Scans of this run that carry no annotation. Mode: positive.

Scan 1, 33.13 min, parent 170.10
pic 89.0717 / 100, pic 170.0972 / 98, pic 72.0455 / 64, pic 75.9551 / 7, pic 83.0864 / 6

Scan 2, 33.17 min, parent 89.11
pic 72.0817 / 100, pic 70.0661 / 89, pic 72.0454 / 78, pic 71.0693 / 6

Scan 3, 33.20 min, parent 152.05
pic 152.0477 / 100, pic 59.0740 / 35, pic 58.0662 / 27, pic 125.1537 / 2, pic 67.0679 / 2, pic 74.9718 / 2, pic 51.9196 / 2

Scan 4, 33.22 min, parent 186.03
pic 163.0186 / 100, pic 181.0293 / 83, pic 88.0224 / 78, pic 136.0328 / 6, pic 87.0354 / 5, pic 68.0425 / 5

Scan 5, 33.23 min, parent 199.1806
pic 74.0974 / 100, pic 199.1816 / 24, pic 100.0763 / 23, pic 69.0708 / 23, pic 111.1174 / 13, pic 95.0606 / 4, pic 143.0716 / 3, pic 83.0862 / 3

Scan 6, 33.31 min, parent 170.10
pic 89.0718 / 100, pic 170.0966 / 77, pic 72.0454 / 48, pic 93.0584 / 7, pic 139.9464 / 6

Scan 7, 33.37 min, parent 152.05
pic 152.0477 / 100, pic 59.0740 / 31, pic 58.0662 / 28, pic 69.9914 / 2, pic 100.0276 / 2, pic 76.0523 / 2, pic 60.8909 / 2

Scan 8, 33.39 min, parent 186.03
pic 163.0186 / 100, pic 181.0292 / 75, pic 88.0224 / 66, pic 139.0186 / 5

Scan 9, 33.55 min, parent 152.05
pic 152.0477 / 100, pic 59.0740 / 31, pic 58.0662 / 24, pic 66.8878 / 2

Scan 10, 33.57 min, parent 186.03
pic 163.0184 / 100, pic 181.0291 / 78, pic 88.0224 / 74, pic 83.0864 / 5

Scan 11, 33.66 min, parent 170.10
pic 89.0717 / 100, pic 170.0969 / 82, pic 72.0453 / 40, pic 73.0403 / 5, pic 59.9953 / 4

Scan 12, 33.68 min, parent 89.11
pic 72.0817 / 100, pic 72.0454 / 75, pic 70.0660 / 71, pic 71.0693 / 6

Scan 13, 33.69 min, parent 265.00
pic 241.9878 / 100, pic 265.0039 / 68, pic 223.9769 / 29, pic 256.0040 / 14, pic 218.2785 / 8, pic 249.1998 / 7, pic 96.0730 / 6

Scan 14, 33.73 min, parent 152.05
pic 152.0476 / 100, pic 59.0740 / 34, pic 58.0662 / 28, pic 69.9415 / 2

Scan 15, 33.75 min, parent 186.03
pic 163.0186 / 100, pic 181.0290 / 83, pic 88.0224 / 80, pic 83.0864 / 9, pic 161.9931 / 7

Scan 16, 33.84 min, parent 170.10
pic 170.0970 / 100, pic 89.0718 / 91, pic 72.0454 / 51, pic 116.0582 / 7

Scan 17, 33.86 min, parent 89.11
pic 72.0817 / 100, pic 70.0661 / 83, pic 72.0454 / 75, pic 71.0694 / 5

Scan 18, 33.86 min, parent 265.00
pic 241.9883 / 100, pic 223.9770 / 31, pic 256.0035 / 16, pic 211.9515 / 10, pic 87.1236 / 7, pic 62.9751 / 7, pic 50.0334 / 5

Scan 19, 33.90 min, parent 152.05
pic 152.0477 / 100, pic 59.0740 / 30, pic 58.0662 / 23, pic 136.9238 / 2

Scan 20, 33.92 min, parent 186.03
pic 163.0184 / 100, pic 88.0225 / 80, pic 181.0290 / 80, pic 83.0865 / 12, pic 128.9538 / 6, pic 63.0079 / 5, pic 50.0561 / 5

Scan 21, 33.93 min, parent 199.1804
pic 74.0973 / 100, pic 111.1174 / 29, pic 100.0763 / 28, pic 69.0708 / 26, pic 199.1811 / 23, pic 175.9856 / 9, pic 116.9724 / 6, pic 95.0611 / 4

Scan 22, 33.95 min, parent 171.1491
pic 89.0717 / 100, pic 171.1495 / 84, pic 72.0454 / 54, pic 83.0864 / 15, pic 57.0663 / 2

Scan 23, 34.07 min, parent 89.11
pic 72.0817 / 100, pic 70.0661 / 85, pic 72.0453 / 81, pic 71.0694 / 5

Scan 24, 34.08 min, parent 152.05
pic 152.0476 / 100, pic 59.0741 / 32, pic 58.0662 / 28, pic 122.6008 / 2, pic 70.6047 / 2

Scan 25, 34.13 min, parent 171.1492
pic 89.0718 / 100, pic 171.1496 / 89, pic 72.0454 / 49, pic 83.0865 / 4, pic 114.9614 / 3

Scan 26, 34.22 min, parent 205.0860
pic 149.0238 / 100, pic 57.0709 / 22, pic 116.0537 / 11, pic 54.8906 / 4

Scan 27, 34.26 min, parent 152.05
pic 152.0477 / 100, pic 59.0740 / 31, pic 58.0662 / 23, pic 69.9907 / 3, pic 94.9654 / 2, pic 120.0408 / 2, pic 79.9348 / 2

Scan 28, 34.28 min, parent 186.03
pic 163.0184 / 100, pic 88.0224 / 78, pic 181.0290 / 54, pic 83.0863 / 9

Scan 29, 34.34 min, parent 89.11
pic 72.0817 / 100, pic 72.0453 / 75, pic 70.0661 / 74, pic 71.0694 / 6

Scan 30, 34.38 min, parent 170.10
pic 89.0718 / 100, pic 170.0968 / 88, pic 72.0453 / 44, pic 159.1208 / 7

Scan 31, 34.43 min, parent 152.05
pic 152.0477 / 100, pic 59.0740 / 41, pic 58.0661 / 24, pic 94.0837 / 2, pic 54.9210 / 2

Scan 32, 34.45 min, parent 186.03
pic 163.0185 / 100, pic 88.0224 / 89, pic 181.0291 / 85, pic 159.1975 / 7

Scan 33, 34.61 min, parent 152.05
pic 152.0476 / 100, pic 59.0740 / 41, pic 58.0661 / 28, pic 107.0857 / 3, pic 93.8685 / 2

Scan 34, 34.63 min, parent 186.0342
pic 163.0185 / 100, pic 88.0223 / 93, pic 181.0293 / 74, pic 104.0315 / 6, pic 74.9337 / 6

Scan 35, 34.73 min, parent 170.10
pic 170.0967 / 100, pic 89.0717 / 75, pic 72.0454 / 40, pic 83.0861 / 7, pic 159.8074 / 7

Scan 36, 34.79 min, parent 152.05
pic 152.0476 / 100, pic 59.0740 / 35, pic 58.0662 / 32, pic 53.9040 / 3, pic 75.8784 / 2

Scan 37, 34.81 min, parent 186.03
pic 163.0185 / 100, pic 88.0224 / 91, pic 181.0291 / 69, pic 179.8963 / 7, pic 83.0865 / 7, pic 56.9458 / 6, pic 66.0870 / 5, pic 51.9612 / 5

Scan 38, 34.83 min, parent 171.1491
pic 89.0717 / 100, pic 171.1495 / 77, pic 72.0453 / 47, pic 83.0865 / 11, pic 113.1501 / 3

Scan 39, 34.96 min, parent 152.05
pic 152.0477 / 100, pic 59.0740 / 32, pic 58.0661 / 25, pic 67.0555 / 2, pic 52.9016 / 2

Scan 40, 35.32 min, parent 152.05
pic 152.0476 / 100, pic 59.0739 / 38, pic 58.0662 / 26, pic 113.2892 / 3, pic 105.1724 / 3, pic 86.1375 / 3, pic 87.3964 / 2, pic 55.7344 / 2

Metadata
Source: Flavobacterium_sp
Acquired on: Q Exactive
Preparation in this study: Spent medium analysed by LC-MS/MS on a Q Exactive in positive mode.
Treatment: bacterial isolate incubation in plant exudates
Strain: URHB0058
Method: Q Exactive, positive mode, LC-MS/MS
Material: spent medium
Dataset: Avena isolates exudates uptake
